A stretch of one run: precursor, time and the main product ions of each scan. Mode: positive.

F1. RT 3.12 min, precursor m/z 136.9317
peak_list = [
    (90.9056,47),
    (119.0107,136),
    (136.9324,999)
]

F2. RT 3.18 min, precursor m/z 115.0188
peak_list = [
    (56.9630,191),
    (56.9898,194),
    (58.9543,324),
    (68.9824,999),
    (69.9336,228),
    (70.0657,184),
    (74.9310,71),
    (84.9623,122),
    (87.9705,325),
    (98.9596,139)
]

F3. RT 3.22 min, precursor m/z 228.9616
peak_list = [
    (60.0784,290),
    (80.9490,256),
    (84.9608,537),
    (136.9309,999),
    (164.9668,183),
    (182.9379,166),
    (187.9141,254),
    (188.8916,258),
    (194.9222,214),
    (210.9203,214)
]

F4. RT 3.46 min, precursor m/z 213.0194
peak_list = [
    (113.0920,22),
    (162.9400,41),
    (166.9576,66),
    (171.0877,14),
    (180.8830,113),
    (180.9460,212),
    (194.8895,137),
    (194.9689,28),
    (213.0202,999)
]

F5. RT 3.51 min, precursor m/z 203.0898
peak_list = [
    (74.9310,190),
    (129.0396,350),
    (136.9817,361),
    (138.9378,215),
    (138.9619,201),
    (152.9788,632),
    (171.0629,999),
    (175.0457,424),
    (185.0031,324),
    (203.0907,724)
]

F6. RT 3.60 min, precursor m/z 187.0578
peak_list = [
    (56.9659,142),
    (84.9603,122),
    (106.9653,69),
    (118.9199,154),
    (124.9633,112),
    (136.9316,999),
    (140.9251,133),
    (140.9527,122),
    (154.9770,155),
    (187.0568,94)
]

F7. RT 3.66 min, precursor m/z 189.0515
peak_list = [
    (56.9649,705),
    (70.9809,212),
    (84.9591,171),
    (100.9911,999),
    (115.0077,286),
    (129.0049,276),
    (134.9416,203),
    (140.9720,238),
    (145.0190,682),
    (152.9806,346)
]

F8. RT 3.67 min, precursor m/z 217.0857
peak_list = [
    (58.0652,805),
    (74.9295,542),
    (83.0080,657),
    (112.9927,747),
    (131.0512,735),
    (141.0412,521),
    (143.0355,999),
    (154.9480,691),
    (168.9634,614),
    (198.9354,608)
]

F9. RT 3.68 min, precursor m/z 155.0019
peak_list = [
    (84.9590,140),
    (110.9937,54),
    (119.0188,77),
    (122.9288,205),
    (123.0039,769),
    (124.9643,79),
    (136.9316,999),
    (136.9883,37),
    (137.0274,31),
    (155.0006,566)
]

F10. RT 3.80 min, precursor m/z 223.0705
peak_list = [
    (84.9567,419),
    (118.9841,302),
    (140.9244,301),
    (145.0267,353),
    (158.9288,378),
    (162.8333,334),
    (163.0356,999),
    (172.9424,766),
    (187.0934,347),
    (204.9194,292)
]

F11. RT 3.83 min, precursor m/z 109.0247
peak_list = [
    (58.9547,29),
    (76.9277,190),
    (76.9967,45),
    (78.9951,70),
    (79.0134,308),
    (89.0157,85),
    (90.9807,766),
    (99.9683,66),
    (109.0247,999)
]

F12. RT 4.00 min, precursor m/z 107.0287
peak_list = [
    (74.9302,179),
    (74.9521,11),
    (75.0575,8),
    (77.0171,131),
    (78.9951,37),
    (87.9444,36),
    (88.9513,24),
    (89.0238,6),
    (93.0083,8),
    (107.0286,999)
]

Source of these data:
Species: Mus musculus
Instrument: 6545 Q-TOF LC/MS
Study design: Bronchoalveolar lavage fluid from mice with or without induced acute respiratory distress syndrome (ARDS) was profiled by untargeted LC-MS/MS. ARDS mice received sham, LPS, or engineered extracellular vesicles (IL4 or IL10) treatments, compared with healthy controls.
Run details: extract: chloroform-methanol-water (1:3:1); health: ARDS; material: bronchoalveolar lavage fluid; latitude and longitude as deposited: 40.00 N, 83.02 W; treatment: ARDS, engineered EVs (IL10)
Study: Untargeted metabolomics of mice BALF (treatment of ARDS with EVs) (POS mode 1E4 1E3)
